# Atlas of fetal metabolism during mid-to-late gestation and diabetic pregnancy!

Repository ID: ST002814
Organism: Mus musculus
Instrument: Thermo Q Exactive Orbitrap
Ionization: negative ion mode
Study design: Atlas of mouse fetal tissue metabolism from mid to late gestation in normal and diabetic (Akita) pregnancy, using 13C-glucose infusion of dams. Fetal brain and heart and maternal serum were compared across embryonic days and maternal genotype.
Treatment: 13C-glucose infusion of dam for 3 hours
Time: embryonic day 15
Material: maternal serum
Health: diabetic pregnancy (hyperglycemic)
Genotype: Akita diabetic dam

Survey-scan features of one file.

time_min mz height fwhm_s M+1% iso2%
2.09 144.044 4.5e5 15 - -
2.09 203.000 2.2e5 12 - -
2.09 220.063 6.2e4 27 - -
2.14 249.087 2.9e5 46 - -
2.14 156.065 2.8e5 46 - -
2.14 165.054 2.4e5 36 - -
2.14 173.014 2.0e5 12 - -
2.14 171.010 1.9e5 21 - -
2.14 173.989 1.5e5 15 - -
2.14 137.023 9.3e4 24 - -
2.14 182.954 9.2e4 30 - -
2.19 179.010 4.6e5 21 - -
2.19 103.075 2.9e5 24 - -
2.19 93.033 1.8e5 18 - -
2.19 353.008 1.2e5 12 - -
2.19 132.073 7.3e4 33 - -
2.19 116.927 5.2e4 86 - -
2.19 229.070 3.7e4 49 - -
2.19 171.112 3.6e4 30 - -
2.24 91.020 4.0e5 27 - -
2.24 665.298 9.9e4 15 - -
2.24 417.117 7.8e4 55 - -
2.24 206.021 7.0e4 15 - -
2.24 135.028 6.5e4 21 - -
2.24 242.006 6.3e4 21 - -
2.24 171.055 5.0e4 37 - -
2.24 887.552 4.7e4 33 - -
2.24 221.138 3.9e4 21 - -
2.24 199.107 3.8e4 24 - -
2.29 206.138 1.8e5 40 - -
2.29 243.022 1.5e5 21 - -
2.29 200.037 6.8e4 37 - -
2.29 244.957 5.0e4 12 - -
2.29 134.059 3.5e4 40 - -
2.34 173.985 2.7e5 21 - -
2.34 102.062 1.1e5 46 - -
2.34 182.937 8.3e4 21 - -
2.34 139.005 7.4e4 30 - -
2.34 240.032 6.1e4 21 - -
2.34 275.102 4.8e4 34 - -
2.34 337.200 3.7e4 34 - -
2.39 98.023 6.7e4 109 - -
2.39 192.989 4.0e4 27 - -
2.39 182.979 3.1e4 21 - -
2.45 89.059 6.5e4 27 - -
2.45 415.080 6.1e4 18 - -
2.45 127.050 5.8e4 31 - -
2.45 116.070 5.4e4 43 - -
2.45 217.070 5.2e4 65 - -
2.45 237.090 5.1e4 228 - -
2.45 247.027 3.6e4 25 - -
2.45 273.090 2.7e4 24 - -
2.50 133.085 3.1e5 27 - -
2.50 99.007 1.1e5 46 - -
2.50 188.034 9.2e4 40 - -
2.50 182.954 8.4e4 27 - -
2.50 361.044 4.9e4 46 - -
2.50 727.369 3.7e4 18 - -
2.55 241.082 3.0e5 31 14 -
2.55 165.021 1.4e5 34 - -
2.55 304.077 6.3e4 28 - -
2.55 277.058 5.9e4 25 - -
2.55 295.081 5.5e4 46 - -
2.55 337.037 3.6e4 25 - -
2.55 185.026 3.5e4 213 - -
2.55 420.139 3.1e4 25 - -
2.60 121.039 4.3e5 25 7 -
2.60 188.070 4.3e5 37 13 -
2.60 217.016 1.6e5 25 - -
2.60 98.954 1.5e5 15 - -
2.60 138.018 1.1e5 137 - -
2.60 146.026 7.7e4 43 - -
2.60 280.210 5.6e4 18 - -
2.60 255.186 5.3e4 12 - -
2.60 184.932 3.8e4 182 - -
2.60 174.021 3.5e4 43 - -
2.60 227.162 3.1e4 15 - -
2.60 195.065 3.0e4 22 - -
2.60 111.043 2.9e4 68 - -
2.60 189.112 2.7e4 21 - -
2.65 176.037 4.2e5 43 - -
2.65 182.954 9.3e4 34 - -
2.65 182.899 8.1e4 21 - -
2.65 242.011 4.3e4 28 - -
2.65 166.029 2.5e4 82 - -
2.65 191.091 2.4e4 76 - -
2.65 117.040 2.3e4 22 - -
2.70 263.058 9.1e4 43 - -
2.70 242.981 7.2e4 37 - -
2.70 173.044 5.9e4 118 - -
2.70 426.284 3.1e4 37 - -
2.70 377.140 2.9e4 142 - -
2.70 411.186 2.8e4 18 - -
2.70 219.086 2.8e4 91 - -
2.70 174.112 2.4e4 25 - -
2.70 168.029 2.4e4 44 - -
2.70 253.085 2.1e4 28 - -
2.70 166.109 1.8e4 22 - -
2.75 188.091 1.7e5 93 - -
2.75 144.065 1.6e5 49 - -
2.75 182.990 1.0e5 13 - -
2.75 235.117 5.6e4 46 - -
2.75 161.080 3.8e4 59 - -
2.75 87.052 3.6e4 28 - -
2.75 191.081 3.3e4 38 - -
2.80 231.076 2.7e5 44 14 -
2.80 367.080 1.5e5 19 - -
2.80 133.049 9.8e4 31 - -
2.80 183.028 9.5e4 154 - -
2.80 186.075 8.9e4 59 - -
2.80 229.118 7.5e4 56 - -
2.80 125.005 3.6e4 22 - -
2.80 199.016 2.9e4 19 - -
2.80 208.094 2.6e4 34 - -
2.80 175.060 2.4e4 63 - -
2.80 418.120 2.2e4 13 - -
2.80 227.102 2.2e4 28 - -
2.80 193.049 2.0e4 28 - -
2.85 142.049 1.8e5 50 - -
2.85 177.021 1.0e5 38 - -
2.85 96.958 8.4e4 25 - -
2.85 113.034 7.4e4 31 - -
2.85 167.046 3.6e4 59 - -
2.85 180.032 3.5e4 94 - -
2.85 336.078 3.3e4 22 - -
2.85 211.036 2.4e4 38 - -
2.85 125.989 2.4e4 19 - -
2.85 164.982 2.3e4 16 - -
2.85 289.101 2.2e4 31 - -
2.85 100.021 2.0e4 25 - -
2.91 283.081 2.3e5 50 23 12
2.91 188.001 1.7e5 22 - -
2.91 151.005 5.1e4 38 - -
2.91 298.955 4.9e4 35 - -
2.91 188.938 3.9e4 72 - -
2.91 220.975 3.2e4 19 - -
2.91 224.031 2.6e4 22 - -
2.91 248.113 2.0e4 28 - -
2.91 413.137 1.9e4 16 - -
2.91 140.976 1.9e4 12 - -
2.91 87.046 1.7e4 13 - -
2.96 119.070 2.1e5 28 - -
2.96 199.060 1.8e5 19 - -
2.96 155.070 1.7e5 19 - -
2.96 353.064 1.3e5 22 - -
2.96 154.062 9.8e4 15 - -
2.96 138.054 7.7e4 44 - -
2.96 97.064 3.1e4 15 - -
2.96 249.097 2.1e4 38 - -
2.96 204.912 1.9e4 31 - -
3.01 186.054 5.7e4 44 - -
3.01 152.045 4.1e4 34 - -
3.06 227.066 1.4e5 31 - -
3.06 182.954 8.6e4 59 - -
3.06 133.990 6.0e4 25 - -
3.06 169.016 4.2e4 28 - -
3.06 255.087 4.0e4 53 - -
3.06 286.091 2.3e4 44 - -
3.06 232.118 2.2e4 50 - -
3.06 189.094 2.0e4 31 - -
3.11 182.937 9.3e4 31 - -
3.11 151.015 9.0e4 38 - -
3.11 166.050 6.5e4 96 - -
3.11 153.031 5.7e4 44 - -
3.11 290.062 4.8e4 28 - -
3.11 210.043 3.6e4 35 - -
3.11 182.946 3.2e4 70 - -
3.11 103.030 2.9e4 19 - -
3.11 255.187 2.9e4 22 - -
3.11 204.073 2.7e4 25 - -
3.11 197.956 2.5e4 104 - -
3.11 100.039 2.3e4 19 - -
3.11 182.976 2.2e4 76 - -
3.11 242.102 2.1e4 35 - -
3.17 222.076 4.2e5 47 12 -
3.17 217.002 1.8e5 35 - -
3.17 203.000 1.5e5 22 - -
3.17 227.996 1.3e5 25 - -
3.17 233.011 1.2e5 34 - -
3.17 203.996 5.7e4 25 - -
3.17 184.966 5.6e4 94 - -
3.17 204.096 4.7e4 22 - -
3.17 197.962 4.3e4 28 - -
3.17 275.037 2.7e4 34 - -
3.17 295.246 1.9e4 22 - -
3.17 225.086 1.9e4 54 - -
3.17 344.100 1.8e4 19 - -
3.22 226.047 1.3e5 28 - -
3.22 103.027 1.1e5 35 - -
3.22 103.049 1.1e5 28 - -
3.22 378.030 9.6e4 22 - -
3.22 415.152 8.6e4 28 - -
3.22 215.102 8.5e4 50 - -
3.22 432.139 6.8e4 22 - -
3.22 218.999 5.9e4 35 - -
3.22 158.059 4.8e4 35 - -
3.22 252.086 4.8e4 47 - -
3.22 266.040 3.7e4 22 - -
3.22 186.039 2.9e4 28 - -
3.22 133.051 2.8e4 54 - -
